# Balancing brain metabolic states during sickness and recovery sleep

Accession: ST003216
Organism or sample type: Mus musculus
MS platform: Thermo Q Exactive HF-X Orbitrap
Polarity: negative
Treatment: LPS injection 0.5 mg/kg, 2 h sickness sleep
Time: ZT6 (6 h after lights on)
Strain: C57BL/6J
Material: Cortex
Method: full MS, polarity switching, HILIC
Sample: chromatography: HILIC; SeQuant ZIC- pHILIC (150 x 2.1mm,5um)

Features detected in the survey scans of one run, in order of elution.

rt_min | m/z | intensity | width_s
15.16 | 174.9370 | 9.4e5 | 7
15.16 | 156.9294 | 2.8e5 | 7
15.18 | 93.0343 | 4.7e6 | 6
15.18 | 93.0011 | 9.2e5 | 21
15.18 | 374.8654 | 8.4e5 | 114
15.19 | 174.9618 | 9.6e5 | 16
15.21 | 96.9693 | 2.4e6 | 11
15.21 | 214.9362 | 1.4e6 | 43
15.21 | 350.9073 | 3.2e5 | 15
15.21 | 156.9612 | 3.0e5 | 11
15.23 | 93.0344 | 4.5e6 | 7
15.23 | 156.9495 | 3.5e5 | 44
15.25 | 87.0449 | 3.5e6 | 13
15.25 | 84.0089 | 1.9e6 | 22
15.25 | 89.0242 | 1.6e6 | 12
15.27 | 94.9804 | 4.7e6 | 3
15.27 | 156.9420 | 3.2e5 | 17
15.29 | 78.9589 | 4.0e6 | 10
15.31 | 138.0193 | 3.8e6 | 9
15.33 | 101.0605 | 4.5e6 | 9
15.33 | 171.1388 | 1.7e6 | 11
15.34 | 143.1074 | 3.4e6 | 14
15.36 | 121.0292 | 4.6e6 | 17
15.36 | 93.0343 | 4.5e6 | 17
15.36 | 176.9604 | 1.9e6 | 8
15.36 | 134.0469 | 1.4e6 | 7
15.36 | 358.9057 | 8.2e5 | 118
15.36 | 116.9282 | 6.0e5 | 35
15.36 | 106.0408 | 2.8e5 | 9
15.38 | 115.0397 | 1.0e6 | 61
15.42 | 176.9603 | 1.8e6 | 14
15.42 | 171.1387 | 1.6e6 | 4
15.42 | 165.0404 | 1.0e6 | 145
15.42 | 174.9746 | 9.9e5 | 6
15.42 | 156.9617 | 3.0e5 | 9
15.44 | 112.0513 | 2.0e6 | 8
15.46 | 101.0605 | 4.5e6 | 7
15.46 | 138.0193 | 4.1e6 | 9
15.46 | 78.9589 | 3.6e6 | 7
15.46 | 129.0918 | 2.7e6 | 22
15.46 | 96.9694 | 2.7e6 | 19
15.46 | 174.9517 | 1.3e6 | 31
15.46 | 350.9077 | 3.7e5 | 27
15.48 | 392.8761 | 1.5e6 | 208
15.48 | 166.9933 | 1.3e6 | 81
15.48 | 93.0011 | 9.3e5 | 7
15.49 | 87.0449 | 3.4e6 | 38
15.49 | 73.0293 | 2.4e6 | 9
15.49 | 171.1387 | 1.5e6 | 48
15.51 | 78.9589 | 3.8e6 | 8
15.51 | 112.0513 | 2.4e6 | 7
15.51 | 134.0469 | 1.5e6 | 10
15.53 | 174.9522 | 1.3e6 | 15
15.53 | 156.9427 | 4.5e5 | 5
15.55 | 350.9092 | 3.1e5 | 25
15.55 | 212.9121 | 3.1e5 | 65
15.57 | 73.0293 | 2.3e6 | 28
15.57 | 174.9503 | 5.6e5 | 7
15.59 | 94.9804 | 4.8e6 | 12
15.59 | 93.0343 | 4.8e6 | 11
15.59 | 138.0193 | 3.8e6 | 5
15.59 | 94.9901 | 2.4e6 | 7
15.59 | 96.9693 | 2.3e6 | 5
15.59 | 174.9370 | 9.1e5 | 10
15.63 | 174.9639 | 3.1e5 | 15
15.64 | 115.0397 | 9.5e5 | 14
15.66 | 101.0605 | 4.6e6 | 15
15.66 | 121.0292 | 4.5e6 | 5
15.66 | 138.0193 | 3.8e6 | 8
15.66 | 78.9589 | 3.7e6 | 6
15.66 | 96.9694 | 2.5e6 | 9
15.66 | 112.0513 | 2.0e6 | 29
15.66 | 89.0242 | 1.4e6 | 19
15.66 | 174.9608 | 1.2e6 | 19
15.68 | 713.8394 | 3.1e5 | 8
15.70 | 129.0918 | 2.5e6 | 19
15.70 | 174.9620 | 4.5e5 | 9
15.70 | 801.8209 | 3.1e5 | 62
15.70 | 156.9419 | 2.9e5 | 9
15.72 | 174.9521 | 1.1e6 | 15
15.72 | 174.9753 | 8.5e5 | 17
15.72 | 724.8312 | 6.8e5 | 8
15.74 | 143.1074 | 3.7e6 | 14
15.74 | 548.8657 | 3.4e6 | 9
15.74 | 166.9933 | 1.3e6 | 32
15.74 | 174.9382 | 8.7e5 | 9
15.74 | 636.8481 | 3.5e5 | 6
15.76 | 157.1230 | 4.6e6 | 25
15.76 | 93.0344 | 4.6e6 | 9
15.76 | 570.8477 | 2.2e6 | 7
15.76 | 218.9201 | 1.6e6 | 3
15.76 | 234.9229 | 9.9e5 | 112
15.76 | 746.8127 | 7.2e5 | 6
15.76 | 174.9744 | 5.2e5 | 34
15.76 | 647.8394 | 4.7e5 | 5
15.76 | 658.8304 | 3.4e5 | 5
15.76 | 559.8574 | 3.1e5 | 5
15.78 | 101.0605 | 4.2e6 | 8
15.78 | 394.8837 | 3.7e6 | 7
15.78 | 219.1749 | 3.6e6 | 55
15.78 | 592.8298 | 1.8e6 | 6
15.78 | 768.7944 | 4.7e5 | 6
15.79 | 416.8658 | 3.8e6 | 7
15.79 | 96.9694 | 2.2e6 | 12
15.79 | 162.9597 | 1.7e6 | 3
15.79 | 614.8119 | 1.2e6 | 6
15.79 | 636.7939 | 9.9e5 | 6
15.79 | 790.7769 | 4.0e5 | 6
15.79 | 647.7851 | 3.2e5 | 5
15.79 | 317.8929 | 3.2e5 | 6
15.79 | 526.8301 | 2.9e5 | 5
15.81 | 438.8477 | 2.0e6 | 7
15.81 | 460.8297 | 1.5e6 | 6
15.81 | 427.8567 | 8.2e5 | 6
15.81 | 537.8212 | 5.6e5 | 5
15.81 | 559.8031 | 5.1e5 | 5
15.81 | 478.8399 | 5.0e5 | 7
15.81 | 548.8120 | 4.0e5 | 5
15.81 | 339.8748 | 3.7e5 | 6
15.81 | 328.8839 | 3.2e5 | 6
15.83 | 84.0089 | 1.9e6 | 48
15.83 | 392.8570 | 1.0e6 | 6
15.83 | 414.8388 | 6.7e5 | 6
15.83 | 291.8985 | 5.8e5 | 8
15.83 | 680.7577 | 5.3e5 | 6
15.83 | 471.8207 | 5.1e5 | 6
15.83 | 500.8221 | 5.1e5 | 8
15.83 | 359.8711 | 4.9e5 | 7
15.83 | 482.8115 | 4.8e5 | 6
15.83 | 544.8119 | 4.4e5 | 8
15.83 | 570.7938 | 4.3e5 | 5
15.83 | 581.7849 | 4.1e5 | 5
15.83 | 524.8031 | 3.8e5 | 7
15.83 | 603.7668 | 3.3e5 | 5
15.83 | 592.7757 | 3.2e5 | 5
15.83 | 412.8532 | 3.0e5 | 6
15.83 | 702.7397 | 3.0e5 | 5
15.85 | 294.9030 | 2.4e6 | 3
15.85 | 346.8660 | 1.6e6 | 8
15.85 | 335.8752 | 9.5e5 | 9
15.85 | 467.8210 | 9.4e5 | 6
15.85 | 116.9282 | 8.6e5 | 25
15.85 | 478.8119 | 8.1e5 | 6
15.85 | 456.8301 | 7.4e5 | 7
15.85 | 101.0241 | 7.0e5 | 145
15.85 | 403.8478 | 6.5e5 | 7
15.85 | 535.7938 | 5.4e5 | 6
15.85 | 566.7939 | 4.3e5 | 7
15.85 | 342.8946 | 4.3e5 | 20
15.85 | 599.7675 | 3.8e5 | 6
15.85 | 546.7850 | 3.6e5 | 6
15.85 | 588.7760 | 3.5e5 | 6
15.85 | 610.7578 | 3.5e5 | 6
15.87 | 166.9570 | 3.7e6 | 5
15.87 | 430.8482 | 2.1e6 | 16
15.87 | 324.8841 | 2.1e6 | 18
15.87 | 399.8481 | 2.1e6 | 8
15.87 | 364.8765 | 2.0e6 | 18
15.87 | 452.8303 | 1.9e6 | 7
15.87 | 419.8444 | 1.5e6 | 8
15.87 | 140.9778 | 1.5e6 | 5
15.87 | 388.8573 | 1.3e6 | 8
15.87 | 472.8264 | 1.2e6 | 9
15.87 | 115.0398 | 9.1e5 | 64
15.87 | 531.7938 | 7.0e5 | 7
15.87 | 520.8030 | 6.8e5 | 6
15.87 | 584.7763 | 6.1e5 | 8
15.87 | 366.8622 | 6.0e5 | 9
15.87 | 604.7723 | 4.2e5 | 6
15.87 | 690.7408 | 4.2e5 | 7
15.87 | 657.7546 | 3.4e5 | 7
15.87 | 194.9054 | 3.4e5 | 12
15.87 | 743.7231 | 3.3e5 | 7
15.87 | 573.7856 | 3.3e5 | 7
15.87 | 377.8663 | 3.2e5 | 6
15.87 | 551.7904 | 3.1e5 | 7
15.89 | 93.0343 | 4.1e6 | 7
15.89 | 470.8407 | 1.5e6 | 17
15.89 | 505.8121 | 1.5e6 | 8
15.89 | 320.8847 | 1.4e6 | 15
15.89 | 536.8126 | 1.3e6 | 17
15.89 | 558.7945 | 1.3e6 | 12
15.89 | 525.8087 | 1.2e6 | 9
15.89 | 664.7591 | 9.7e5 | 12
15.89 | 631.7732 | 8.1e5 | 13
15.89 | 611.7768 | 7.4e5 | 11
15.89 | 287.8988 | 7.2e5 | 13
15.89 | 637.7586 | 5.7e5 | 7
15.89 | 600.7862 | 5.4e5 | 11
15.89 | 234.9167 | 3.2e5 | 15
15.89 | 790.7194 | 3.1e5 | 10
15.91 | 340.8807 | 2.0e6 | 15
15.91 | 521.8220 | 1.1e6 | 13
15.91 | 717.7412 | 6.0e5 | 10
15.91 | 770.7238 | 5.9e5 | 11
15.91 | 578.7907 | 5.0e5 | 12
15.91 | 684.7553 | 4.6e5 | 7
15.91 | 700.0808 | 3.5e5 | 9
15.91 | 629.4378 | 3.1e5 | 7
15.91 | 876.6886 | 3.0e5 | 10
